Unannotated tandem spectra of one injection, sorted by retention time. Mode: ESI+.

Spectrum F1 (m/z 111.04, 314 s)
# vs > 70 %
111.0806
# s 30–70 %
111.0442
# m 10–30 %
111.0919

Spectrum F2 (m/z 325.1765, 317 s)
# vs > 70 %
156.9895
# s 30–70 %
138.9789
# m 10–30 %
213.0519
# w ≤ 10 %
110.9843

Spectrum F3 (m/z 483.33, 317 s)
# vs > 70 %
429.2992
# s 30–70 %
401.3042, 447.3095, 109.0651, 419.3147
# m 10–30 %
411.2886, 383.2937
# w ≤ 10 %
125.0962, 465.3196, 189.1116, 321.2407, 277.2153, 393.2770, 303.1949, 105.0335, 107.0858, 163.0752, 109.1015

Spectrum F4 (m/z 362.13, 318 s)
# vs > 70 %
105.0338
# s 30–70 %
163.0752
# m 10–30 %
164.0786, 197.0119, 165.0808
# w ≤ 10 %
106.0371, 215.0223, 341.0694, 179.0013

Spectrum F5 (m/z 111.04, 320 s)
# vs > 70 %
111.0807
# s 30–70 %
111.0445
# m 10–30 %
111.0920

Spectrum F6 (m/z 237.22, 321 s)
# vs > 70 %
219.2106, 237.2208, 135.1167
# s 30–70 %
149.1325, 121.1013, 109.1014, 123.1169, 163.1475, 107.0859
# m 10–30 %
219.0897, 137.1321, 111.0805, 111.1171, 209.0929, 177.1632
# w ≤ 10 %
182.1065, 125.0963, 193.0747

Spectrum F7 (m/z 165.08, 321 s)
# vs > 70 %
165.0808, 107.0396, 105.0338, 106.0371
# m 10–30 %
141.9784
# w ≤ 10 %
109.1013, 147.1162

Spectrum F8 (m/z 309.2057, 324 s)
# vs > 70 %
245.1897
# m 10–30 %
291.1951, 263.2001, 193.1220
# w ≤ 10 %
179.1064, 125.0597, 309.2056, 147.0802, 151.1114, 119.0856, 109.1016, 127.1119, 143.0703

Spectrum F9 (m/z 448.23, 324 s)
# vs > 70 %
163.0752
# s 30–70 %
149.0596, 105.0338

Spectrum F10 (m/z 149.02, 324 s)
# vs > 70 %
105.0338
# m 10–30 %
149.0234
# w ≤ 10 %
121.0286

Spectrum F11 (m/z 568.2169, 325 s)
# vs > 70 %
149.0596
# m 10–30 %
105.0338, 193.0858

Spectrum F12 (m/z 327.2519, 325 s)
# vs > 70 %
327.2501
# m 10–30 %
109.1015, 133.1008, 119.0856, 135.1166, 121.1013
# w ≤ 10 %
147.1165, 105.0338, 161.1322, 123.1167, 111.1171, 266.2565, 137.0961, 107.0856, 149.1323, 310.3105, 309.2435, 165.1276

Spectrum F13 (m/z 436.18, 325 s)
# vs > 70 %
149.0596, 253.0855
# m 10–30 %
105.0337, 209.0590, 155.0702
# w ≤ 10 %
156.0733, 163.1328

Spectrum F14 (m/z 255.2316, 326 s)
# vs > 70 %
135.1168, 121.1015
# s 30–70 %
149.1326, 219.2101, 139.1117, 107.0858, 109.1014, 125.0964, 163.1480, 111.0807
# m 10–30 %
153.1272, 237.2207, 105.0339, 111.1170, 181.1581, 177.1645, 167.1427, 123.1168

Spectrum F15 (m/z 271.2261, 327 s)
# vs > 70 %
127.1117, 113.0964, 109.1014
# s 30–70 %
217.1950, 123.1169, 133.1011
# m 10–30 %
107.0859, 111.1169, 137.1324, 121.1015, 135.1164, 147.1165, 161.1323, 235.2053, 207.2100, 119.0857, 151.1479, 111.0805

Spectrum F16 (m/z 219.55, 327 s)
# vs > 70 %
105.0338
# m 10–30 %
150.9838, 212.9844
# w ≤ 10 %
197.0121, 130.9789, 182.9737, 148.9893, 215.0224

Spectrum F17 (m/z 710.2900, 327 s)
# vs > 70 %
366.1390, 367.1414
# s 30–70 %
368.1441, 365.1355
# m 10–30 %
105.0338, 163.0753
# w ≤ 10 %
164.0787, 106.0372

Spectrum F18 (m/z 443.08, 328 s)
# vs > 70 %
163.0751, 105.0338
# s 30–70 %
253.0154
# m 10–30 %
311.0572, 235.0046
# w ≤ 10 %
293.0466, 212.9844, 150.9837, 130.9788, 182.9735, 339.0314, 100.1123

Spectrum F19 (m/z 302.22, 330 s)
# vs > 70 %
221.0660
# s 30–70 %
239.0759, 181.0346, 199.0450
# m 10–30 %
279.1068
# w ≤ 10 %
105.0339, 117.0396, 273.9659, 184.1696

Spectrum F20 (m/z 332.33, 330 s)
# vs > 70 %
332.3305
# m 10–30 %
240.2681, 149.0595
# w ≤ 10 %
251.0200, 105.0339, 233.0094, 210.9891, 148.9886, 128.9834

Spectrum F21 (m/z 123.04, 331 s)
# vs > 70 %
105.0338
# m 10–30 %
100.0248

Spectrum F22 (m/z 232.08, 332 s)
# vs > 70 %
105.0338
# s 30–70 %
197.0119
# m 10–30 %
215.0224, 179.0012
# w ≤ 10 %
163.0752

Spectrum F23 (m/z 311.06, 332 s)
# vs > 70 %
253.0153
# s 30–70 %
235.0051, 150.9838, 212.9841
# m 10–30 %
105.0337, 209.0256, 182.9739, 311.0571, 191.0150, 250.9996
# w ≤ 10 %
130.9789, 194.9737, 109.1014

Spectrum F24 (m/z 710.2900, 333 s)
# vs > 70 %
367.1413, 366.1389
# s 30–70 %
368.1437, 365.1353
# w ≤ 10 %
244.1024, 243.0992

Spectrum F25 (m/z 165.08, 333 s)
# vs > 70 %
165.0810, 107.0396, 106.0371, 105.0338
# w ≤ 10 %
141.9782, 147.1166

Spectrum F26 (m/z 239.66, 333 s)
# vs > 70 %
218.1346, 225.1445
# s 30–70 %
165.1041, 105.0338
# m 10–30 %
154.1121
# w ≤ 10 %
151.0889, 204.1186, 140.0964, 211.1284, 163.0748, 235.0047

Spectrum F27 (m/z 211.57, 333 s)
# vs > 70 %
105.0338
# s 30–70 %
197.0119
# m 10–30 %
179.0013
# w ≤ 10 %
163.0752

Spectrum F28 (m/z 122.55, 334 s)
# vs > 70 %
105.0338
# s 30–70 %
100.0247

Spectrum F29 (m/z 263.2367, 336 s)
# vs > 70 %
263.2366, 245.2261
# s 30–70 %
109.1014, 133.1012
# m 10–30 %
123.1170, 147.1168, 121.1013, 161.1324, 119.0856, 149.1324, 135.1167, 175.1481, 163.1480, 165.1636, 107.0859, 137.1323, 105.0702, 189.1636

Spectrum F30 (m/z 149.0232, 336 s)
# vs > 70 %
149.0233
# m 10–30 %
105.0338, 121.0286
# w ≤ 10 %
121.0396, 111.0443

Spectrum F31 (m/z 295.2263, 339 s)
# vs > 70 %
277.2158, 151.1117
# s 30–70 %
107.0858, 109.0651, 133.1012, 105.0702, 161.1322, 137.0598, 147.1167, 167.1429
# m 10–30 %
121.1013, 119.0856, 109.1014, 149.1323, 135.1167, 259.2056, 125.0961, 249.2207

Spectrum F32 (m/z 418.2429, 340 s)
# vs > 70 %
187.0235
# s 30–70 %
169.0129, 159.0286, 141.0181, 215.0183
# w ≤ 10 %
123.0077, 243.0859, 225.0755, 271.0806, 197.0807

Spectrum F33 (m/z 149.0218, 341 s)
# vs > 70 %
149.0233, 105.0338
# m 10–30 %
121.0286

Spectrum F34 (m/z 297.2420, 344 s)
# vs > 70 %
169.1221
# s 30–70 %
109.1014
# m 10–30 %
123.1169, 127.1117, 279.2314, 155.1428, 135.1167
# w ≤ 10 %
153.1272, 121.1012, 107.0858, 137.1323, 173.1322, 149.1324, 261.2209, 119.0856, 147.1166, 133.1012

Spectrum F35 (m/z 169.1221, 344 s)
# vs > 70 %
169.1221
# m 10–30 %
107.0858, 113.0599, 109.1013
# w ≤ 10 %
151.1115, 133.1011, 123.1169, 105.0700, 127.0752, 109.0651, 125.0963, 123.0802, 111.0805, 151.0750

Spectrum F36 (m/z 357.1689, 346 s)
# vs > 70 %
177.0909, 119.0493, 163.0752
# s 30–70 %
105.0338
# w ≤ 10 %
191.1065, 149.0594, 105.0701

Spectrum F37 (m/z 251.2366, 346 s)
# vs > 70 %
169.1585
# s 30–70 %
251.2364, 109.1014
# m 10–30 %
121.1013, 135.1167, 141.1273, 151.1478
# w ≤ 10 %
123.1168, 107.0858, 155.1427, 233.2256, 183.1739, 139.1117, 149.1322

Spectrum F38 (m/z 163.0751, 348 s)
# vs > 70 %
105.0338
# s 30–70 %
163.0752
# m 10–30 %
139.9820

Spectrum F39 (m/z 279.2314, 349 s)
# vs > 70 %
153.1272
# s 30–70 %
135.1167, 107.0858, 121.1013, 109.1014
# m 10–30 %
279.2314, 261.2202, 137.1323, 123.1169, 149.1324, 111.0808, 149.0963, 243.2098, 131.0858, 135.0805
# w ≤ 10 %
133.1011, 233.2254, 149.0230

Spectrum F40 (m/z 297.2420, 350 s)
# vs > 70 %
153.1272
# s 30–70 %
135.1168, 183.1376, 121.1012, 107.0858, 109.1015
# m 10–30 %
251.2364, 279.2319, 261.2206, 233.2261, 149.1325, 243.2104, 149.0959, 137.1325, 123.1169, 169.1584, 125.0961, 111.0806

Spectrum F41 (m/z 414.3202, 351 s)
# vs > 70 %
121.0649, 165.0908
# s 30–70 %
271.1535, 133.0859
# m 10–30 %
209.1172, 291.2303, 247.2044
# w ≤ 10 %
177.1125, 183.1010, 147.0802, 227.1280

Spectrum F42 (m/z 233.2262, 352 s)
# vs > 70 %
121.1013, 135.1167, 233.2260
# s 30–70 %
149.1324
# m 10–30 %
107.0858, 109.1014, 151.1480, 137.1324
# w ≤ 10 %
163.1478, 123.1168, 191.1790, 165.1636, 177.1635

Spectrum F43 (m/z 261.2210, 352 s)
# vs > 70 %
261.2208
# s 30–70 %
243.2102
# m 10–30 %
135.1167, 121.1012, 109.1014, 149.1324, 161.1323, 107.0858, 147.1166, 233.2260, 145.1009, 163.1482, 159.1165, 137.1323, 133.1011, 175.1480, 163.1117, 173.1324

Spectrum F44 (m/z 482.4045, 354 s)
# vs > 70 %
133.0858
# m 10–30 %
177.1119, 283.1749
# w ≤ 10 %
111.1171, 195.1227, 239.1487, 113.1328, 117.0913

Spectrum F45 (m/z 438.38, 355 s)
# vs > 70 %
133.0858
# m 10–30 %
239.1485, 177.1120
# w ≤ 10 %
151.0964, 195.1226, 111.1169, 113.1328

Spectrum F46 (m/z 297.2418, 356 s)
# vs > 70 %
169.1221, 121.1012, 135.1167, 109.1014
# s 30–70 %
233.2262, 107.0858, 153.1272, 123.1168, 183.1378, 149.1325
# m 10–30 %
279.2317, 167.1428, 243.2108, 137.1322, 251.2362, 261.2209, 127.1117, 151.1479

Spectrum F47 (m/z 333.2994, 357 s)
# vs > 70 %
151.0964
# s 30–70 %
133.0858
# m 10–30 %
107.0705
# w ≤ 10 %
113.1326, 322.2074, 127.1477

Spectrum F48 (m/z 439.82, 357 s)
# vs > 70 %
133.0859
# m 10–30 %
134.0892, 177.1121, 239.1483
# w ≤ 10 %
240.1527, 102.0678, 151.0962, 124.0807, 111.1170, 117.0913, 178.1153, 195.1224

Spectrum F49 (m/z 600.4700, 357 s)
# vs > 70 %
133.0858
# m 10–30 %
177.1121, 117.0911
# w ≤ 10 %
131.0700, 233.0779, 111.1171, 169.1948

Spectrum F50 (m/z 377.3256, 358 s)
# vs > 70 %
133.0859
# s 30–70 %
195.1226
# m 10–30 %
151.0966, 177.1120, 107.0706

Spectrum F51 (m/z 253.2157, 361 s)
# vs > 70 %
109.1015
# s 30–70 %
133.1011, 119.0857, 123.1168, 147.1168, 105.0701, 107.0859, 135.1168, 121.1012
# m 10–30 %
161.1321, 123.0803, 217.1953, 141.1272, 137.0962, 137.1323, 109.0651, 151.1117, 111.1170

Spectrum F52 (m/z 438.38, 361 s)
# vs > 70 %
133.0859
# m 10–30 %
239.1486, 177.1118
# w ≤ 10 %
151.0962, 195.1225, 111.1172

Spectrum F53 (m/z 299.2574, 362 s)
# vs > 70 %
141.1272
# s 30–70 %
123.1168, 109.1014
# m 10–30 %
107.0858, 111.1170, 245.2258, 133.1012, 147.1167, 253.2520, 121.1011, 161.1321, 119.0857, 149.1324, 263.2356, 175.1475, 151.1115, 163.1476, 137.1324

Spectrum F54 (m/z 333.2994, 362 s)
# vs > 70 %
151.0963
# s 30–70 %
133.0859
# m 10–30 %
107.0706
# w ≤ 10 %
111.1171

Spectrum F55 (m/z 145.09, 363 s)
# vs > 70 %
121.9662
# s 30–70 %
122.0195
# m 10–30 %
103.9560
# w ≤ 10 %
104.4903, 128.2616, 122.4668

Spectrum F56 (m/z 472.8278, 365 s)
# vs > 70 %
133.0858
# s 30–70 %
177.1122
# m 10–30 %
333.1877, 377.2137, 289.1613, 121.0645, 166.0898
# w ≤ 10 %
283.1742, 117.0913, 221.1387, 419.2273, 144.0766, 111.1175, 421.2430, 165.0911, 463.2526, 450.2838, 121.1017

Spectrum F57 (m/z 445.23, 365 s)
# vs > 70 %
445.2321
# s 30–70 %
315.0962, 389.1693, 259.0338
# m 10–30 %
179.0676, 333.1067, 343.1639, 371.1587
# w ≤ 10 %
287.1012, 177.0285, 345.1795, 289.1169, 277.0445, 231.0390

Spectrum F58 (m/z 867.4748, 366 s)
# vs > 70 %
445.2318
# m 10–30 %
389.1692, 315.0961
# w ≤ 10 %
259.0338, 371.1587, 343.1638, 333.1064, 179.0675

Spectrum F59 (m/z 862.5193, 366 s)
# vs > 70 %
180.9893
# m 10–30 %
237.0518, 311.1248
# w ≤ 10 %
293.1141, 152.9945, 162.9787, 367.1873, 198.9998, 255.0623

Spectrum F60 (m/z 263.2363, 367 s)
# vs > 70 %
245.2260, 263.2365
# s 30–70 %
109.1014, 133.1011, 123.1169
# m 10–30 %
147.1166, 121.1012, 161.1323, 149.1323, 135.1167, 175.1479, 119.0856, 163.1479, 107.0858, 165.1636, 105.0701, 189.1635, 137.1323

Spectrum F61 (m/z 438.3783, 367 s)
# vs > 70 %
133.0859
# m 10–30 %
239.1487, 177.1120
# w ≤ 10 %
195.1226, 151.0966, 113.1329

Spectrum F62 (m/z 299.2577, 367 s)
# vs > 70 %
245.2260, 109.1014, 111.1170, 133.1011
# s 30–70 %
161.1322, 147.1166, 123.1168, 119.0857, 121.1012, 175.1480, 149.1325, 107.0857, 155.1427, 263.2367, 163.1480, 135.1168, 165.1273, 151.1116

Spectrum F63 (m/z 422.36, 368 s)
# vs > 70 %
133.0859
# s 30–70 %
180.9894, 134.0893
# w ≤ 10 %
177.1121, 162.9788, 151.0963, 178.1152, 152.9945, 140.0374, 240.1520, 239.1486, 195.1227, 255.2315, 152.0996

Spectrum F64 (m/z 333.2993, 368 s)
# vs > 70 %
151.0964
# s 30–70 %
133.0859
# m 10–30 %
107.0705

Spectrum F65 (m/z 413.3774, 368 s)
# vs > 70 %
395.3668
# s 30–70 %
159.1167
# m 10–30 %
413.3778, 173.1324, 255.2102, 213.1635, 161.1323, 147.1166, 133.1011, 201.1635, 105.0702, 109.1014, 135.1167, 145.1010, 187.1478, 241.1946, 149.1324, 107.0858

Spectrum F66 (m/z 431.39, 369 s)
# vs > 70 %
413.3774
# s 30–70 %
395.3669, 159.1167
# m 10–30 %
213.1635, 201.1636, 109.1014, 133.1011, 147.1167, 187.1479, 173.1323, 255.2103, 105.0701, 161.1323, 135.1168, 145.1011, 241.1947, 149.1324, 107.0858

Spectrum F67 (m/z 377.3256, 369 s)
# vs > 70 %
133.0859
# m 10–30 %
195.1226, 151.0964
# w ≤ 10 %
107.0706, 177.1121

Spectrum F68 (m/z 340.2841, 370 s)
# vs > 70 %
298.2736
# s 30–70 %
340.2839, 280.2631
# w ≤ 10 %
142.1590, 263.2367, 245.2267, 322.2723, 147.1167, 109.1015, 172.1330, 111.1171, 154.1225, 175.1473, 133.1012

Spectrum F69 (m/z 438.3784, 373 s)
# vs > 70 %
133.0859
# m 10–30 %
239.1486, 177.1119
# w ≤ 10 %
195.1230, 151.0964

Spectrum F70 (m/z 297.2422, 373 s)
# vs > 70 %
121.1014, 107.0857, 109.1014, 135.1169, 135.0805, 279.2310
# s 30–70 %
111.0445, 121.0652, 149.0956, 123.1172, 101.0239, 219.2117, 131.0857, 153.0911, 243.2099, 149.1326, 123.0803, 119.0859

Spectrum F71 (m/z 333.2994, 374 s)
# vs > 70 %
151.0964
# s 30–70 %
133.0859
# m 10–30 %
107.0709

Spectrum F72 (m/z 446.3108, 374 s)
# vs > 70 %
207.0650
# s 30–70 %
179.0700
# m 10–30 %
225.0754, 281.1379
# w ≤ 10 %
197.0807, 125.0597

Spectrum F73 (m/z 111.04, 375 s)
# vs > 70 %
102.9566

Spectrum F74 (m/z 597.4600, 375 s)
# vs > 70 %
133.0858
# m 10–30 %
177.1116, 117.0911
# w ≤ 10 %
111.1170

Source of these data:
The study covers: Homo sapiens, Felis catus
Acquired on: qExactive
Extract: 70% methanol swab extract
Method: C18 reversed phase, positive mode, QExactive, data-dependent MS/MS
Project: Fermentation Festival Samples GNPS
